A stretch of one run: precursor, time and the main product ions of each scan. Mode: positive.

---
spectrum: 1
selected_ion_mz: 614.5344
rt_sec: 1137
mz: [140.0791,363.2836,415.2444,460.4558,475.4749,476.4663,501.4891,502.4832,503.4611,542.5790,597.5969,599.6052]
ab: [4,3,4,16,31,12,8,100,35,3,6,4]

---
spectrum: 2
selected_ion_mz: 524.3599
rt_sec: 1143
mz: [184.0731,185.0767,186.0775,273.1801,274.1833,506.3499,524.3652]
ab: [100,26,18,4,3,2,3]

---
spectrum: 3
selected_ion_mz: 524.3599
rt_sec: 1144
mz: [184.0579,185.0360,186.0545,273.2515,274.2595,464.4409,504.5739,506.4881,507.5771]
ab: [99,30,21,8,4,2,4,100,5]

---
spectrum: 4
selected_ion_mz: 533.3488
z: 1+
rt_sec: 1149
mz: [308.2806,313.2098,392.3108,432.4062,443.4048,451.4448,459.4762,473.2655,477.2714,487.3750,488.4050,515.3755,516.4285,525.0266]
ab: [8,29,84,9,16,9,14,34,14,18,67,100,17,62]

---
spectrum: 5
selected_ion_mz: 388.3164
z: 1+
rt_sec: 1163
mz: [129.9309,140.1060,143.1420,196.0662,235.1662,300.2301,302.2115,388.3178]
ab: [10,10,9,10,43,14,20,100]

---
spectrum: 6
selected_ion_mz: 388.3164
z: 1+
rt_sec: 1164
mz: [140.0458,235.0842,256.0982,315.2260,317.3762,325.2438,328.2365,342.2895,343.3343,348.9592,370.2414,371.3194,372.1246,374.3400]
ab: [9,11,8,20,17,29,10,9,24,8,44,100,14,20]

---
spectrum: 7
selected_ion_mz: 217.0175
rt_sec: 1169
mz: [89.0607,107.0736,111.0762,114.0364,121.0301,133.1740,155.1130,157.0278,159.1171,161.1493,173.1482,175.2011,199.1563,200.2555]
ab: [3,5,4,6,5,18,100,33,12,30,60,24,60,7]

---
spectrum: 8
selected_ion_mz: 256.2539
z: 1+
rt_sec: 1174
mz: [129.0486,130.0341,138.1752,150.0823,151.1562,165.1672,172.1805,185.1705,200.2375,219.1906,220.2057,221.1766,238.2116,239.2083]
ab: [2,2,2,3,2,3,2,2,2,8,7,59,19,100]

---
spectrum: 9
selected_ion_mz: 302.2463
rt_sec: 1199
mz: [116.1486,122.9943,149.1837,172.1882,198.1593,217.0893,229.1083,238.9927,241.1789,259.1360,260.1926,284.3217]
ab: [6,5,4,6,4,4,9,5,2,7,10,100]

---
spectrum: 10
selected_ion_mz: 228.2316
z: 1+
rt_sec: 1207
mz: [88.0275,100.0602,102.0883,116.0790,128.0330,144.1003,158.1122,168.1421,169.0934,170.2189,186.9323,193.1758,210.1971,211.2627]
ab: [53,13,100,12,9,36,10,14,13,13,9,31,66,68]

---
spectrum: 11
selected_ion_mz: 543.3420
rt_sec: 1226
mz: [215.0581,216.2188,269.1751,283.2546,284.2816,458.3305,483.3413,485.4022,487.3988,489.2482,507.2314,525.5610,526.4922,535.0731]
ab: [37,12,20,39,22,28,29,49,37,12,21,100,57,26]

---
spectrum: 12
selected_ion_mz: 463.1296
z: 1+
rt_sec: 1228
mz: [192.9936,196.9931,221.0232,255.2796,375.3647,381.2753,405.4334,417.4410,419.2081,420.3289,427.4994,444.4186,445.4294,446.2332]
ab: [11,6,6,10,7,6,32,7,14,14,11,22,100,51]

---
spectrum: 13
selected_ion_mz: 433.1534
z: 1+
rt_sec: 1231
mz: [159.0241,215.1617,222.9798,244.9404,271.1721,279.0396,321.0115,335.1534,377.0680,416.4069]
ab: [2,9,6,6,11,24,22,100,90,3]

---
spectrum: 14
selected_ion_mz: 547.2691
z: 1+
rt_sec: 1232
mz: [220.9775,293.1984,332.2957,459.3290,462.3377,487.2643,488.4033,489.2483,490.5727,491.3245,528.9127,529.5812,530.5057,538.9592]
ab: [13,8,6,7,6,12,10,13,13,100,9,47,44,10]

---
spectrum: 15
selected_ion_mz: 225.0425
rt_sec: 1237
mz: [85.0757,125.0907,127.0377,163.1071,167.1241,169.0305,179.1726,182.1811,183.0450,189.2440,197.1778,207.1388,208.9742,211.0262]
ab: [3,12,5,2,5,6,8,3,4,11,6,100,44,4]

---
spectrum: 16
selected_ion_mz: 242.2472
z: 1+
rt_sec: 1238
mz: [66.9887,74.0230,88.0197,97.0053,116.0516,121.0259,143.8283,156.0840,158.1239,172.0327,200.1790,224.1408,225.0796]
ab: [7,8,100,6,50,6,22,9,12,3,24,22,27]

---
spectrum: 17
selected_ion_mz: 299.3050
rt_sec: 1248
mz: [199.0693,207.0705,208.9037,281.2651,281.3016,284.2328]
ab: [64,44,59,100,55,52]

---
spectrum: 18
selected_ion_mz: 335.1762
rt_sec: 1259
mz: [137.1620,149.0281,194.9974,197.1696,211.1639,213.2701,223.0683,243.2206,271.1834,279.0634,289.1638,299.3361,317.3332,318.2570]
ab: [9,13,15,9,10,10,23,22,46,84,14,18,100,14]

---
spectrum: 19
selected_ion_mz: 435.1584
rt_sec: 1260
mz: [169.0428,171.1198,184.1190,323.0396,324.9771,335.3485,337.2859,375.2797,377.3174,378.1703,379.1561,399.3340,417.4159,418.3890]
ab: [13,16,11,26,16,13,44,11,15,31,100,20,95,30]

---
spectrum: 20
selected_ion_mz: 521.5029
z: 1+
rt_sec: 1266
mz: [242.2446,245.2119,263.1644,280.2077,503.5430,504.3802]
ab: [16,4,15,100,8,9]

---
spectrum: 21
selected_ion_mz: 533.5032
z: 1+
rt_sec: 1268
mz: [245.2203,254.2123,263.2826,280.2357,433.2709,459.4458,473.3209,474.3379,515.5256,516.4649,524.6760]
ab: [4,41,13,100,5,3,3,4,10,5,5]

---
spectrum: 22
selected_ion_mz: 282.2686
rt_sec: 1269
mz: [164.2030,166.1685,222.2235,245.1969,246.2130,247.2079,264.2343,265.2219]
ab: [2,2,3,4,10,37,23,100]

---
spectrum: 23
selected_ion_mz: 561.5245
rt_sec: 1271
mz: [245.2685,246.1893,247.2379,263.2208,264.2216,265.2798,280.2667,281.2550,282.2385,543.7175]
ab: [5,9,4,10,18,9,54,100,57,3]

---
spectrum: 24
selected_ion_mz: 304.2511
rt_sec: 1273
mz: [163.1172,175.1101,177.1461,191.2076,194.1789,203.2132,234.1988,243.2874,245.2096,259.2179,268.2242,269.1915,287.2307]
ab: [4,2,6,4,3,7,2,3,3,5,3,25,100]

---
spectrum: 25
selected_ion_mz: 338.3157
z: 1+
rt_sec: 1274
mz: [156.0916,207.1668,212.1492,225.9699,253.9452,256.2794,268.2357,278.1813,282.1930,296.1350,302.3532,320.3779,321.3631,323.1787]
ab: [7,7,14,12,10,7,19,10,26,16,6,100,71,13]

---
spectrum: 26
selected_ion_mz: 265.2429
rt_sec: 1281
mz: [109.0594,123.0932,124.1108,136.0682,149.1198,150.0634,151.0494,163.1285,164.0881,165.0989,166.0867,245.1845,246.1999,247.2188]
ab: [9,7,7,7,7,10,7,7,6,10,8,11,41,100]

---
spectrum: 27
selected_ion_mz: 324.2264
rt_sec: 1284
mz: [149.0361,166.1029,182.2370,184.1244,192.2026,226.2400,254.2784,265.2308,266.1381,268.3309,288.2890,296.3249,306.2325,307.2077]
ab: [8,6,6,5,5,7,12,16,16,9,11,8,100,20]

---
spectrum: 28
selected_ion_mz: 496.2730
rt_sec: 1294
mz: [94.1306,104.1066,140.1427,184.0730,217.0185,258.1126,286.3008,323.0534,336.0240,356.3548,364.0192,462.9170,465.2322,478.3252]
ab: [3,39,4,100,7,3,3,3,4,3,6,3,3,9]

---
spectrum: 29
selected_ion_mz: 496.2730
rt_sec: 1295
mz: [184.0369,216.9969,302.2721,334.1956,433.3242,436.4175,438.4231,440.4526,457.2871,465.2962,477.3035,478.3609,479.4081,488.3351]
ab: [30,55,47,3,6,12,11,5,5,7,4,100,36,9]

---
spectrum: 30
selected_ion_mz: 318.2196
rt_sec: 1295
mz: [92.0992,158.0752,185.2395,218.1610,282.2771,310.9606,316.1930]
ab: [39,31,34,31,58,34,100]

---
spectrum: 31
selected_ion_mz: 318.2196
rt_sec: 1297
mz: [106.9875,161.0189,164.1673,165.1021,179.1367,191.2200,232.9456,244.2867,263.0974,272.1876,276.2827,290.2950,300.3127,301.3093]
ab: [7,6,9,6,9,9,8,7,6,7,9,8,100,57]

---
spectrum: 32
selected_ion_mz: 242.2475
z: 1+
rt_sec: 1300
mz: [126.0311,130.1068,135.0168,156.1016,167.0166,181.9755,184.1163,185.0413,186.1399,196.0956,207.1821,210.1039,224.2540,225.2853]
ab: [6,10,9,10,11,14,6,21,20,6,20,5,37,100]

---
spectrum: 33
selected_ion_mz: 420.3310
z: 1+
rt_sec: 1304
mz: [171.0474,266.2404,403.2555]
ab: [44,17,100]

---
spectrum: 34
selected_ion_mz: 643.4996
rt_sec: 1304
mz: [140.1075,377.2534,378.2605,402.2620,445.3156,458.3255,475.3136,489.3783,501.3791,514.3842,531.3759,557.4403,571.4566,643.5012]
ab: [3,14,5,2,79,2,8,25,7,2,85,26,2,100]

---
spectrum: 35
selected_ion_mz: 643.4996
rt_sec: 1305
mz: [378.2916,445.3720,475.3430,489.5676,501.4232,531.4563,557.5545,613.5917]
ab: [5,12,4,2,4,100,13,5]

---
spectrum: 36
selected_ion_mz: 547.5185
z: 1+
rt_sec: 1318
mz: [245.2571,263.1960,268.2372,280.2144,530.4242]
ab: [7,12,37,100,3]

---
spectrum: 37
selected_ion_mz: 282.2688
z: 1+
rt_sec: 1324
mz: [165.1191,171.2154,246.2474,247.2486,264.2613,265.2479]
ab: [2,2,13,40,31,100]

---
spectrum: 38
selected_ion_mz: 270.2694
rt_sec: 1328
mz: [137.1252,150.1035,151.0719,214.1957,233.2316,234.2278,235.2423,252.2536,253.2386]
ab: [2,2,2,3,7,8,52,15,100]

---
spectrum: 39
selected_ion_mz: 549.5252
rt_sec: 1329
mz: [246.2389,263.3122,264.3107,265.2928,269.2722,270.2607,280.2997,281.2704,282.2693,444.3534,462.3178,489.4207,531.3975,532.5900]
ab: [7,4,11,6,47,24,61,100,67,7,3,4,18,8]

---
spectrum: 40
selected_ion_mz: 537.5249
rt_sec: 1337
mz: [234.2620,268.2466,269.2533,270.2448,281.1429,282.1108,477.4951,478.4337,493.3075,504.2455,505.2491,519.4767,520.3405,521.2089]
ab: [3,60,100,63,3,4,6,3,3,10,5,16,28,6]

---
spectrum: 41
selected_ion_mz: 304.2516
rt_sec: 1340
mz: [201.1269,202.1307,205.8966,284.3482,287.2367,295.9471]
ab: [41,100,5,6,7,4]

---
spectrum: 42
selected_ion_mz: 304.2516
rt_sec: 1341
mz: [149.0574,163.1374,189.1095,201.1486,202.1775,203.1620,220.2200,245.1646,259.3118,269.2144,286.2673,287.2628]
ab: [3,2,6,5,10,8,3,3,3,20,12,100]

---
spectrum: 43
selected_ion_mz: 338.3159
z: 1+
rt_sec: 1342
mz: [177.1456,192.9911,226.2395,233.2579,236.2401,240.2711,254.0482,262.1322,264.1959,274.1714,282.3541,311.3179,320.2921,321.3051]
ab: [8,8,21,9,7,25,14,8,9,12,34,7,100,90]

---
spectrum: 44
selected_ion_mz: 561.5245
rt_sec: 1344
mz: [263.3003,264.3318,280.2579,281.2542,282.2837,294.2898,390.3845,461.3533,487.5587,501.5763,502.9252,543.4458,544.4370,545.5050]
ab: [11,9,56,100,48,9,8,36,11,19,12,56,43,12]

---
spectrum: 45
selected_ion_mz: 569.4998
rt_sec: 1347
mz: [233.1975,302.3011,465.3722,483.4101,484.4219,485.3441,509.2865,512.1812,527.3690,533.6628,551.3324,552.6229,553.6055,560.2965]
ab: [14,32,100,53,39,23,41,14,42,14,95,41,24,33]

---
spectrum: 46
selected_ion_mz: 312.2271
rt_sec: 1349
mz: [108.9750,183.0592,194.2234,227.1144,227.9597,252.2312,253.2755,254.0809,268.1924,270.2516,277.2518,284.2659,294.2454,295.2782]
ab: [5,7,6,5,6,15,9,8,9,26,9,6,100,28]

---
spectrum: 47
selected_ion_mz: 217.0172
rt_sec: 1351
mz: [85.1053,110.9595,115.0535,119.0325,133.0237,147.0936,155.1000,156.9684,158.0051,158.9369,161.0998,173.0451,175.1098,199.1258]
ab: [8,19,7,50,92,89,28,100,6,14,78,90,16,35]

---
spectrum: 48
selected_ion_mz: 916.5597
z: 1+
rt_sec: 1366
mz: [393.0854,469.1115,525.1805,581.2425,637.3059]
ab: [6,3,20,100,31]

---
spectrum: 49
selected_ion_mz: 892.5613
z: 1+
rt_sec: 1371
mz: [256.2632,337.0237,393.0860,525.1797,581.2422,637.3051]
ab: [13,2,6,22,100,32]

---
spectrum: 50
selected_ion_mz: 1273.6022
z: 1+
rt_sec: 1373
mz: [469.1596,525.2332,581.2923,637.3665]
ab: [4,16,42,100]

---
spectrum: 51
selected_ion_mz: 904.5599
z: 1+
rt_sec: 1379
mz: [268.2635,393.0862,469.1182,525.1801,581.2425,637.3054]
ab: [3,8,2,25,100,28]

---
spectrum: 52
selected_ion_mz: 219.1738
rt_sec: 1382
mz: [107.0828,109.1485,121.1165,123.1062,132.9184,135.0230,137.0270,149.1207,161.1790,162.0279,163.1030,177.1423,201.1950,203.1528]
ab: [29,21,50,22,13,64,42,40,39,12,100,15,35,13]

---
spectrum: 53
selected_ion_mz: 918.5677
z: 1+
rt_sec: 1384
mz: [337.0267,393.0876,394.0888,413.0356,525.1757,526.1833,527.1859,581.2427,582.2452,583.2484,637.3048,638.3085,639.3112]
ab: [2,6,6,3,16,26,17,45,100,89,10,33,33]

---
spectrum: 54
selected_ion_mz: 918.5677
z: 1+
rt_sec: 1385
mz: [280.2259,281.1794,282.2214,581.3892,582.2964,583.2773,637.3621,638.3555,639.3266]
ab: [6,4,2,2,5,4,33,94,100]

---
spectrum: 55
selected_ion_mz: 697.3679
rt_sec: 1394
mz: [105.0943,350.3397,428.9151,429.0568,459.4956,517.2348,525.1816,552.7082,577.5165,581.2421,637.3045,659.2884,660.2881,674.0082]
ab: [3,3,3,3,3,3,9,3,3,100,79,16,4,3]

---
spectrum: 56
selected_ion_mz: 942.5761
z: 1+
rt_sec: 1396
mz: [147.1170,239.0461,337.0233,393.0862,469.1154,525.1798,581.2424,637.3060]
ab: [4,3,18,25,8,50,100,8]

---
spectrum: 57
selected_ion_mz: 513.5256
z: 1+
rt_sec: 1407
mz: [107.1130,126.9471,177.1453,256.2636,257.2668,258.2697,304.0273,463.1214,464.3239]
ab: [2,2,2,53,100,54,2,2,3]

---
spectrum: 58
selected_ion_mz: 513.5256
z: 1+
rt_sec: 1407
mz: [256.2166,257.2056,258.2108]
ab: [52,100,52]

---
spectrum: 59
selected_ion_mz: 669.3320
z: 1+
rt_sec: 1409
mz: [181.0259,189.0312,227.0471,245.0936,283.1090,313.1196,339.1718,353.1870,369.1821,383.1974,501.1425,557.2057,613.2676,669.3303]
ab: [17,2,2,7,11,29,3,2,100,3,4,54,98,45]

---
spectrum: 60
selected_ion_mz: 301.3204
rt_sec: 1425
mz: [122.0054,283.2812]
ab: [57,100]

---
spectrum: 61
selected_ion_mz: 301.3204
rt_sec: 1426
mz: [163.0633,175.1977,177.1217,179.0818,203.2606,205.0720,217.1530,227.1807,229.1936,243.2043,245.1667,273.1991,283.3064,284.1872]
ab: [5,17,5,5,7,8,10,8,7,12,14,23,100,57]

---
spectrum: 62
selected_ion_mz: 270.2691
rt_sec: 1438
mz: [102.0248,117.1420,158.1768,163.1028,186.1445,194.1455,196.9622,207.0179,211.2110,217.2577,235.2648,252.2249,253.2419]
ab: [2,2,3,2,2,3,2,3,3,8,29,29,100]

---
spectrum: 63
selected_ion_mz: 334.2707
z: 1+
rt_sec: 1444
mz: [304.2606,334.2715]
ab: [100,22]

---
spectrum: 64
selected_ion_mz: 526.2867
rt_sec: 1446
mz: [104.1067,167.9795,184.0733,185.0767,185.9899,465.2342,470.1199,483.2442,526.2868]
ab: [3,24,6,3,3,100,6,5,42]

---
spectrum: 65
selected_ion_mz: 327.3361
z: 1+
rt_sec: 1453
mz: [90.8813,98.9840,174.1452,174.9929,196.1766,203.7605,215.1442,226.8251,268.2727]
ab: [10,100,10,15,10,11,10,11,31]

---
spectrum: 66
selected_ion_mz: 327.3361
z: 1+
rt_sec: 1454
mz: [133.0600,175.0072,197.1353,209.0323,221.0140,249.1369,250.9452,267.1325,271.1276,282.3336,285.0414,299.2982,309.3053,310.3001]
ab: [11,7,7,14,12,11,100,11,25,15,7,18,57,12]

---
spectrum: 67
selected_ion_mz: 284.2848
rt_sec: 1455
mz: [111.1021,150.0578,151.1340,152.1472,165.1762,185.0862,199.2341,214.1651,228.2167,247.2614,248.2358,249.2339,266.2424,267.2469]
ab: [2,2,3,2,3,2,3,3,2,7,25,54,43,100]

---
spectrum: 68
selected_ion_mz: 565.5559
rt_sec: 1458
mz: [266.3255,267.2373,282.2686,283.2800,284.2679]
ab: [3,2,55,100,56]

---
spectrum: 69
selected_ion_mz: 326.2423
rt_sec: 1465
mz: [137.0864,175.0105,180.1982,236.2693,250.9594,252.2143,266.0695,267.1842,280.2152,281.3260,290.2285,298.3676,308.3067,309.2353]
ab: [5,3,4,4,17,3,9,6,12,11,8,14,100,13]

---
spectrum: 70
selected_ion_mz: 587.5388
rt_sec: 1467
mz: [283.3107,289.1500,305.2748,306.3211,370.2687,446.3073,489.3347,499.5739,527.4680,545.4022,551.4817,552.5374,569.4567,570.5045]
ab: [12,16,14,100,21,23,29,14,10,11,9,12,63,42]

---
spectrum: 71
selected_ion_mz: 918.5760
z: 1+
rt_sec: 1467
mz: [282.2790,337.0231,393.0863,525.1798,581.2423,637.3051]
ab: [2,2,7,23,100,31]

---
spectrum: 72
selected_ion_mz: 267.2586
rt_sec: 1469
mz: [81.0437,95.0251,96.0607,109.0414,110.0903,112.1282,135.0787,150.0355,151.0777,152.0807,164.1250,247.3018,248.2195,249.2184]
ab: [8,12,7,9,7,7,8,8,8,7,10,7,100,65]

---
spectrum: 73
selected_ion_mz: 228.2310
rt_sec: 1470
mz: [109.0690,110.1099,114.0413,127.0745,128.1286,136.1368,149.1873,169.1162,175.2280,191.1943,193.2175,193.8345,200.2274,211.1867]
ab: [4,6,5,4,12,3,3,3,9,15,40,3,5,100]

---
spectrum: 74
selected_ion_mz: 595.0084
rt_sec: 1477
mz: [234.0827,245.2259,248.0983,263.2365,264.1802,265.2518,280.2632,282.2787,313.2354,313.7366,344.1920,346.2076,347.2111,362.2020]
ab: [6,10,6,25,8,7,18,36,97,21,46,100,10,10]

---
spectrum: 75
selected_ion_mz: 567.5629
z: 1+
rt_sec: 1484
mz: [249.3008,282.2365,285.3322,286.3465,321.2237,435.4675,449.8364,477.5126,493.4635,495.5339,507.5682,531.6198,549.5989,550.5616]
ab: [10,26,100,36,10,11,9,9,6,38,34,10,45,10]

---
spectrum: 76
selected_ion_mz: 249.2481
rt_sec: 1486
mz: [122.0568,135.0525,136.0819,137.0591,150.0503,151.1573,164.1085,165.1222,178.1651,179.1813,192.2402,193.1365,206.1635,207.2142]
ab: [42,26,100,58,91,66,64,67,45,48,36,77,24,28]

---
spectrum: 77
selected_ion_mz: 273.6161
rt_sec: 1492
mz: [95.0344,102.0644,128.0915,141.0195,175.1354,201.1174,202.1870,203.2295,227.2359,231.0734,239.1783,245.2486,255.2491,257.0804]
ab: [8,4,11,4,12,5,6,8,8,19,12,11,28,100]

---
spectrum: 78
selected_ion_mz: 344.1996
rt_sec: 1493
mz: [217.1398,218.1085,244.2028,245.1707,259.3005,263.1787,278.0958,280.2251,281.3042,286.1623,300.0264,315.1840,326.2896,327.3230]
ab: [16,69,14,32,15,15,15,52,23,14,18,29,100,25]

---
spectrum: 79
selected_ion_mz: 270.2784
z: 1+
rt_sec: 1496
mz: [71.0809,88.0743,102.0550,130.1544,144.1174,151.0916,167.1373,186.1723,200.1299,214.2019,219.2702,233.2910,252.2023,253.2773]
ab: [20,55,100,40,19,19,15,41,27,37,23,23,64,93]

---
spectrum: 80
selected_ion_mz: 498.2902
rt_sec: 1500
mz: [217.0270,271.0993,304.3126,326.2882,336.3450,353.4240,378.3443,413.3508,442.3502,453.3552,454.4012,462.4035,480.2654,481.4014]
ab: [100,3,8,3,3,2,3,3,3,3,6,3,25,16]

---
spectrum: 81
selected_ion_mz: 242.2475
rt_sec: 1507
mz: [99.0351,100.0521,119.0774,123.1597,123.9710,140.0750,166.1267,169.1066,182.1131,200.1299,206.1748,207.2603,224.2604,225.2567]
ab: [5,3,2,4,4,9,6,4,5,6,17,27,36,100]

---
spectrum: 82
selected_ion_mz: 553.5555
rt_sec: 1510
mz: [266.2814,267.2791,270.2448,271.2466,272.2544,282.2464,283.2268,284.2385,535.5266]
ab: [4,2,28,51,28,47,100,50,2]

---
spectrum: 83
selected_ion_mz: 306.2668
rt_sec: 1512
mz: [83.1004,135.1097,136.0082,149.0265,151.0845,164.1732,165.0452,166.1546,175.1056,191.2228,205.1169,271.2865,288.3008,289.2333]
ab: [5,12,10,6,5,5,7,8,4,5,7,35,30,100]

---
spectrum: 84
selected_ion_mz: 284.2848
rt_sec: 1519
mz: [114.0732,129.0814,150.0650,164.1766,170.1399,178.1720,185.1909,213.1716,214.1653,247.2547,248.2325,249.2112,266.2455,267.2503]
ab: [2,2,2,3,2,2,2,3,3,7,28,51,45,100]

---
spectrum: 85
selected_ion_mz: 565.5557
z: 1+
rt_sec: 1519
mz: [248.2103,265.2626,266.2420,282.2700,283.2462,284.2480]
ab: [2,2,3,50,100,52]

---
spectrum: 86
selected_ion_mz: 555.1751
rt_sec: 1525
mz: [271.2236,272.3354,283.2440,285.3026,337.3067,414.8653,423.4109,449.4281,467.4724,495.4673,536.5373,537.4634,538.5205,546.2347]
ab: [5,7,14,7,6,6,11,5,4,11,15,100,33,6]

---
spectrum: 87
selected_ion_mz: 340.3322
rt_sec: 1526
mz: [135.0406,200.0953,223.1716,242.1152,266.2831,269.2498,281.2990,284.3083,287.1952,291.2198,309.2776,310.3265,322.3252,323.2605]
ab: [4,6,5,4,8,29,6,7,8,5,13,7,100,31]

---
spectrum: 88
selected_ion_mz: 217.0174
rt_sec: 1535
mz: [111.1043,115.0847,119.0233,121.1052,133.0639,155.1403,156.1577,157.1366,161.1197,171.1763,173.0782,189.1420,199.0210,200.1928]
ab: [4,10,12,4,6,35,12,56,19,11,62,11,100,11]

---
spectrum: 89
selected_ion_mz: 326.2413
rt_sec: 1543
mz: [135.0826,154.1261,165.2047,166.1478,250.9565,267.2955,281.3353,284.3188,290.2639,291.3065,293.3234,298.3328,308.3547,309.3502]
ab: [3,2,3,2,17,15,3,2,5,4,4,100,62,11]

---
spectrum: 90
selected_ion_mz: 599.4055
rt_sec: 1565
mz: [219.1269,220.1195,221.0944,243.1066,305.0588,476.5430,514.0748,525.7948,526.4702,539.1611,557.3768,581.5751,582.5108,590.9287]
ab: [72,100,48,5,4,8,6,6,9,5,4,41,35,7]

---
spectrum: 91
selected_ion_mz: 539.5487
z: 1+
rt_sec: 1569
mz: [104.1067,128.9535,153.9245,184.0731,185.0773,187.8401,200.1078,234.9171,270.2787,332.1979,451.3717,521.3754]
ab: [14,27,3,46,5,3,3,25,100,3,3,3]

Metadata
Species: Homo sapiens
Instrument: LTQ Orbitrap Velos
Preparation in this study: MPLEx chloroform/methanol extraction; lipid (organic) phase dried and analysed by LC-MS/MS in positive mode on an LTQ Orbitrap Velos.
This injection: method: lipidomics, positive mode; material: Calu-3 2B4 cells; treatment: mock infection; time: 7 hours
Data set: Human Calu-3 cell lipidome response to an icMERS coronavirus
